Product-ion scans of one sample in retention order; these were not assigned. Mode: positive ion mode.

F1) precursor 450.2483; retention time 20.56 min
120.0826 250
136.0776 166
152.0559 138
159.0917 177
166.0835 125
202.1089 148
222.0580 157
247.0853 127
263.0860 136
291.1391 155
309.0875 235
310.0853 149
315.0727 142
450.2459 999

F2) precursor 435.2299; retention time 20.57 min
120.0798 462
132.0798 330
143.0462 509
144.0811 418
158.0861 605
159.0915 710
169.0756 391
170.0603 341
187.0862 336
223.0707 424
274.1182 548
276.1318 355
322.1387 999
323.1411 330

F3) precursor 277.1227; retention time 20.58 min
86.0123 57
119.0715 77
120.0817 999
120.1123 58
121.0845 102
130.0642 78
133.9160 76
134.9438 125
166.0845 64
186.0928 171
198.9309 197
211.0476 85
216.9400 82
234.9499 130

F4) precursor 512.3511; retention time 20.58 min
120.0800 155
127.0876 212
143.1176 440
155.0817 999
156.0861 199
171.1152 297
187.1461 174
215.1425 295
233.1497 261
240.1723 343
245.1889 204
268.1666 505
328.2185 154
336.2306 171

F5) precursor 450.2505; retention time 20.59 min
118.8864 343
133.0917 348
143.1189 621
159.0889 412
166.0915 447
173.0771 354
187.0995 383
201.1231 732
212.1054 511
256.1352 372
275.1142 424
302.1517 500
309.1011 999
426.1703 395

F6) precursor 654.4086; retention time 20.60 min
120.0806 185
173.1294 181
201.1265 518
229.1181 999
229.1537 255
230.1208 176
231.0598 187
263.1370 226
267.1345 176
342.2052 627
343.2117 403
346.0861 192
455.2230 298
559.2029 178

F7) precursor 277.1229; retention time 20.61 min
57.0383 51
120.0811 999
121.0842 165
124.0028 52
131.0503 72
139.9968 74
162.9417 75
166.0848 102
186.0948 119
198.9308 267
199.0982 57
216.9349 52
234.9510 113
271.0956 53

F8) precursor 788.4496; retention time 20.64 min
129.1036 177
173.0934 262
187.1447 199
197.1335 323
215.1428 431
229.1563 647
243.1349 435
287.0962 181
302.1378 999
303.1396 260
314.1676 205
337.1598 179
374.2063 177
415.2146 308

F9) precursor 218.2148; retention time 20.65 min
115.0523 542
122.8850 648
132.0017 500
139.0075 468
140.0010 617
149.0307 542
155.9993 542
161.9585 606
172.0247 542
174.1830 457
187.0072 457
188.1019 457
200.1975 500
218.2109 999

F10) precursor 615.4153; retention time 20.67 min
129.1032 999
132.1006 206
197.1290 244
201.1254 321
215.1371 272
225.1246 659
243.1358 781
243.1751 303
245.1352 200
260.1994 288
261.2027 215
356.2203 210
373.1830 203
373.2880 200

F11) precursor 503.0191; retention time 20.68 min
127.0767 198
132.1023 340
158.1197 999
166.0876 294
200.1321 169
228.1350 413
263.1372 312
272.1624 439
277.1163 305
279.1710 270
329.1555 241
373.1467 215
397.2123 191
442.2321 171

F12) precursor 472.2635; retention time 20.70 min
120.0819 285
162.0776 349
166.0861 340
177.1096 273
187.1432 383
201.1237 999
215.1398 610
229.1185 903
230.1210 421
243.1293 279
244.1369 349
245.1878 345
246.1888 279
259.1170 337

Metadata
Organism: Homo sapiens
Acquired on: maXis
Study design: Sputum samples from cystic fibrosis patients were collected at a clinic and extracted with organic solvents. The study profiles metabolites in sputum by HPLC-MS, with extracted versus stored sample sets apparently compared.
Preparation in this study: Sputum collected in liquid nitrogen dewar; extracted with ethyl acetate and methanol; 1 hour HPLC run on maXis QTOF.
Clinical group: cystic fibrosis
Method: maXis, HPLC 1 hour
Material: sputum
Data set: HPLC CF Sputa Ex v St May 2014 maxis
Accession: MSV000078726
